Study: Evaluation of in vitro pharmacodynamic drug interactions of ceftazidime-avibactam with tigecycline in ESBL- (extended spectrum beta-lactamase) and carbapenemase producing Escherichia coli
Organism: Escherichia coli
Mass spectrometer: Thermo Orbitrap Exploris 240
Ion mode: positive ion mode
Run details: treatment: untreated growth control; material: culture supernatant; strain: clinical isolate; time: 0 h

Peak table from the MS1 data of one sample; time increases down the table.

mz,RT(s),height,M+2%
562.380,147,8.2e5,-
228.417,148,8.2e5,-
246.183,149,4.0e6,13
305.149,149,1.6e6,-
61.297,149,1.2e6,-
537.375,149,9.1e5,-
426.307,149,8.1e5,-
650.346,149,6.1e5,-
376.223,150,3.1e6,-
657.396,150,1.8e6,-
245.196,150,1.7e6,-
358.208,150,1.2e6,-
323.139,150,8.2e5,-
511.360,150,7.1e5,-
590.354,150,6.0e5,-
574.417,150,1.7e6,-
570.349,151,7.1e5,-
132.102,152,6.0e6,-
251.141,152,1.3e6,-
231.163,152,1.0e6,-
741.494,152,8.2e5,-
89.042,152,7.2e5,-
502.323,152,6.0e5,-
657.455,153,1.9e6,-
558.385,153,1.8e6,-
118.122,153,1.4e6,-
392.192,153,1.2e6,-
87.100,153,9.6e5,-
641.422,153,7.9e5,-
851.558,153,7.8e5,-
233.174,153,6.7e5,-
268.129,154,2.9e6,-
227.139,154,2.8e6,-
461.273,154,1.5e6,-
254.117,154,8.6e5,-
435.257,154,6.8e5,-
477.247,154,5.9e5,-
740.490,155,2.1e6,-
580.382,155,8.6e5,-
468.245,155,8.2e5,-
498.328,155,7.4e5,-
566.365,156,1.1e6,-
328.208,156,7.8e5,-
766.506,157,2.3e6,-
715.422,157,1.0e6,-
258.144,157,6.8e5,-
94.065,157,6.2e5,-
287.160,158,2.0e6,-
306.108,158,1.1e6,-
288.098,158,8.4e5,-
578.365,159,3.5e6,-
183.113,159,1.5e6,-
366.179,159,8.6e5,-
169.133,159,7.1e5,-
186.102,159,6.0e5,-
70.065,161,3.7e6,-
293.113,161,2.9e6,-
767.509,161,1.0e6,-
385.281,161,1.0e6,-
115.086,161,7.0e5,-
229.118,162,5.4e6,-
457.229,162,2.1e6,-
329.220,162,1.9e6,-
328.210,162,1.7e6,-
328.233,162,1.7e6,-
231.163,162,1.3e6,-
405.165,162,1.2e6,-
251.163,162,7.0e5,-
328.239,162,6.5e5,-
120.081,163,1.7e6,-
300.155,163,1.6e6,-
263.103,163,6.0e5,-
231.158,163,6.0e5,-
643.438,164,2.8e6,10
657.443,164,8.7e5,-
653.386,164,7.1e5,-
521.223,165,8.0e5,-
245.149,166,1.3e6,-
166.072,166,9.4e5,-
403.153,166,6.8e5,-
427.291,167,1.6e6,-
251.143,167,1.5e6,-
328.235,167,1.3e6,-
328.212,167,1.3e6,-
289.154,167,8.3e5,-
619.308,167,7.2e5,-
180.149,167,6.9e5,-
539.318,168,9.3e5,-
578.318,168,8.9e5,-
61.039,168,7.9e5,-
132.102,169,5.6e6,-
360.195,169,4.3e6,-
326.171,169,1.3e6,-
231.179,169,1.1e6,-
594.385,169,6.9e5,-
604.333,169,6.1e5,-
325.175,170,2.1e6,11
749.406,170,1.3e6,-
124.039,170,1.2e6,-
647.328,170,1.1e6,-
687.409,170,6.4e5,-
229.147,171,9.1e5,-
280.167,171,7.2e5,-
252.147,172,3.2e6,-
229.163,172,8.1e5,-
557.373,172,6.3e5,-
558.328,173,1.9e6,-
306.108,173,1.8e6,-
156.113,173,1.1e6,-
288.098,173,8.9e5,-
272.139,173,7.0e5,-
427.302,173,5.9e5,-
599.327,173,5.9e5,-
247.119,174,1.5e6,-
183.149,174,7.4e5,-
120.081,175,2.1e6,-
721.387,175,1.4e6,-
701.407,175,1.2e6,-
251.157,176,1.5e6,-
267.161,176,8.4e5,-
251.136,176,6.3e5,-
721.448,176,7.5e5,-
741.428,176,6.8e5,-
251.158,177,2.1e6,-
231.162,177,1.2e6,-
251.161,177,1.2e6,-
229.147,177,1.0e6,-
735.391,177,9.6e5,-
513.268,177,7.0e5,-
164.070,177,6.6e5,-
408.249,178,6.4e6,4
580.370,178,1.2e6,-
362.211,178,9.1e5,-
245.128,178,8.8e5,-
209.128,178,7.4e5,-
240.102,179,6.1e6,-
445.302,179,2.0e6,-
521.173,179,7.0e5,-
219.113,179,6.4e5,-
219.149,179,6.3e5,-
104.107,180,6.9e6,-
350.207,180,5.1e6,-
120.081,180,3.6e6,-
261.090,180,3.3e6,-
644.375,180,1.9e6,-
378.213,180,1.0e6,-
699.391,180,9.3e5,-
622.380,181,1.9e6,-
85.076,181,1.6e6,-
658.379,181,8.9e5,-
624.396,181,8.0e5,-
266.151,181,7.4e5,-
265.164,182,9.3e5,-
206.117,182,7.0e5,-
235.144,182,6.6e5,-
285.134,183,3.5e6,-
267.161,183,8.4e5,-
385.281,183,8.1e5,-
231.158,184,8.3e5,-
525.270,185,2.3e6,-
396.195,186,1.5e6,-
556.333,186,1.1e6,-
189.102,186,7.4e5,-
287.171,187,3.1e6,-
607.380,187,8.4e5,-
526.274,188,7.3e5,-
231.162,188,1.5e6,-
342.213,188,1.3e6,-
314.207,189,7.1e6,-
415.255,189,1.5e6,-
229.147,189,1.2e6,-
429.282,189,1.1e6,-
132.102,190,5.0e6,-
227.125,191,7.3e5,-
70.065,192,3.4e6,-
104.053,192,1.6e6,-
86.096,193,6.3e6,-
315.210,193,1.1e6,-
357.165,194,1.4e6,-
229.148,195,1.4e6,-
104.053,195,1.1e6,-
619.344,195,9.3e5,-
150.058,197,2.5e6,-
313.154,197,9.0e5,-
185.128,198,1.3e6,-
231.159,198,1.2e6,-
487.312,198,9.6e5,-
229.160,199,1.6e6,-
229.148,199,1.3e6,-
655.438,199,6.5e5,-
305.149,200,1.8e6,-
227.175,200,1.0e6,26
132.102,201,5.8e6,-
556.370,201,3.1e6,-
249.090,201,1.4e6,-
104.104,202,6.5e5,-
459.260,202,3.1e6,-
213.160,202,3.1e6,-
545.373,202,2.9e6,-
641.422,202,9.7e5,-
643.438,203,3.0e6,-
413.275,203,2.8e6,-
578.354,203,1.7e6,-
346.233,203,1.7e6,-
584.322,204,9.2e5,-
417.216,204,8.4e5,-
479.253,204,6.5e5,-
653.420,205,9.3e5,-
229.148,205,8.0e5,-
87.100,205,5.7e5,-
297.126,206,6.5e6,-
644.441,206,1.1e6,-
579.358,206,5.8e5,-
403.150,207,5.6e6,-
359.160,207,1.9e6,-
445.302,207,1.4e6,-
317.220,207,7.6e5,-
414.279,207,6.5e5,-
633.312,208,1.8e6,-
557.401,209,1.0e6,-
105.104,209,6.1e5,-
132.102,211,6.8e6,-
73.084,211,6.7e5,-
231.162,212,5.4e6,-
231.160,212,1.9e6,-
548.391,212,7.2e5,-
522.422,213,5.8e6,7
437.369,213,1.3e6,-
259.165,213,8.2e5,-
364.186,213,7.9e5,-
171.149,214,4.0e6,-
532.370,214,1.3e6,-
60.044,214,8.6e5,-
316.211,214,6.8e5,-
73.084,214,6.6e5,-
550.334,215,3.2e6,-
542.391,215,6.5e5,-
231.164,216,4.6e6,-
651.407,216,2.5e6,-
302.207,216,2.1e6,-
338.205,216,2.0e6,-
121.065,216,1.4e6,-
281.098,216,1.2e6,-
236.116,216,1.0e6,-
245.128,216,9.6e5,-
229.097,216,9.4e5,-
138.091,216,5.9e5,-
186.168,216,5.8e5,-
617.422,216,5.8e5,-
231.217,216,1.7e6,-
482.297,216,1.5e6,-
74.060,216,8.2e5,-
399.260,217,4.5e6,-
248.111,217,1.1e6,-
233.170,217,7.2e5,-
234.178,217,6.4e5,-
566.354,218,3.6e6,8
247.144,218,2.1e6,-
238.137,218,1.4e6,-
354.179,218,1.1e6,-
497.242,218,8.9e5,-
228.416,218,8.9e5,-
565.342,218,7.0e5,-
272.197,218,6.1e5,-
358.173,219,9.5e5,-
585.407,219,8.8e5,-
337.195,220,4.9e6,-
231.121,220,1.9e6,-
219.149,220,1.5e6,-
629.422,220,1.1e6,-
460.263,220,9.2e5,-
570.302,220,7.1e5,-
72.079,221,3.6e6,-
564.338,221,1.8e6,-
231.218,222,2.0e6,-
270.202,222,1.6e6,-
231.182,222,1.4e6,-
270.184,222,1.2e6,-
374.147,222,5.9e5,-
270.200,223,1.6e6,-
272.199,223,1.4e6,-
112.087,224,3.0e6,-
69.070,224,6.0e5,-
760.470,224,5.8e5,-
723.391,225,1.1e6,-
491.286,226,6.4e6,7
185.165,226,4.9e6,-
271.189,226,3.9e6,-
342.249,226,3.4e6,-
461.242,226,3.3e6,-
333.334,226,1.4e6,-
86.095,226,1.3e6,-
87.100,226,1.2e6,-
461.333,226,1.0e6,-
548.365,226,1.0e6,-
665.338,226,7.3e5,-
435.176,227,9.6e5,-
197.128,227,9.4e5,-
228.417,227,8.1e5,-
279.133,227,8.1e5,-
200.128,228,1.0e6,-
639.419,228,8.0e5,-
257.186,228,5.8e5,-
385.244,229,3.4e6,-
259.129,230,5.8e5,-
221.092,231,4.7e6,-
548.319,231,7.0e5,-
352.163,231,6.9e5,-
196.097,231,6.5e5,-
166.086,232,5.2e6,-
493.229,232,1.9e6,-
195.113,232,8.3e5,-
562.380,232,8.0e5,-
120.081,233,1.8e6,-
627.406,233,1.7e6,-
160.133,234,3.3e6,-
439.291,234,1.2e6,-
344.254,234,1.1e6,-
342.238,234,9.5e5,-
426.202,235,1.5e6,-
271.176,235,1.1e6,-
106.050,235,6.0e5,-
542.354,236,1.7e6,-
532.310,236,1.1e6,-
319.205,236,5.9e5,-
131.118,237,2.2e6,-
229.201,237,7.3e5,-
779.512,237,6.6e5,-
639.405,237,6.1e5,-
380.218,238,5.9e5,-
211.144,239,1.7e6,-
221.103,240,7.7e5,-
454.265,240,6.4e5,-
229.203,243,1.6e6,-
348.195,243,1.1e6,-
548.284,243,8.1e5,-
738.475,244,2.6e6,12
442.265,244,1.5e6,-
213.123,244,1.2e6,-
431.229,245,5.7e5,-
339.166,246,3.0e6,-
576.341,246,1.3e6,-
229.133,247,8.1e5,-
355.150,248,2.5e6,-
70.064,249,5.1e6,-
751.506,249,1.1e6,-
311.160,249,1.1e6,-
340.169,249,7.7e5,-
229.248,249,6.9e5,-
120.081,250,2.9e6,-
583.297,250,1.2e6,-
230.165,250,9.3e5,-
392.193,250,7.5e5,-
72.081,251,3.5e6,-
295.176,251,2.5e6,-
229.178,252,9.5e5,-
229.129,252,7.1e5,-
554.354,252,6.9e5,-
86.095,252,9.4e5,-
663.322,252,6.9e5,-
267.161,252,6.2e5,-
787.458,252,5.7e5,-
229.201,253,3.2e6,-
656.364,253,9.9e5,-
132.099,253,8.6e5,-
356.153,253,6.4e5,-
635.412,254,3.8e6,-
229.140,254,1.9e6,-
583.392,254,1.7e6,-
416.215,254,1.2e6,-
467.297,255,8.6e5,-
74.071,256,4.7e6,-
432.189,256,9.3e5,-
719.432,256,7.0e5,-
251.137,257,2.2e6,-
183.149,257,2.0e6,-
228.417,257,1.2e6,-
267.110,257,1.1e6,-
539.318,258,6.7e6,7
229.202,258,3.6e6,-
229.108,258,3.1e6,-
457.302,258,3.0e6,-
530.354,258,1.9e6,-
587.386,258,1.8e6,-
578.321,258,1.0e6,-
669.396,258,9.1e5,-
305.303,258,7.6e5,-
543.360,258,7.5e5,-
558.313,258,7.3e5,-
229.173,259,1.7e6,-
229.125,259,7.7e5,-
229.164,260,4.4e6,-
214.119,260,1.7e6,-
229.133,261,1.1e6,-
607.380,261,7.5e5,-
229.173,262,9.3e5,-
346.233,262,8.0e5,-
229.122,262,6.4e5,-
686.359,262,6.1e5,-
229.106,263,2.7e6,-
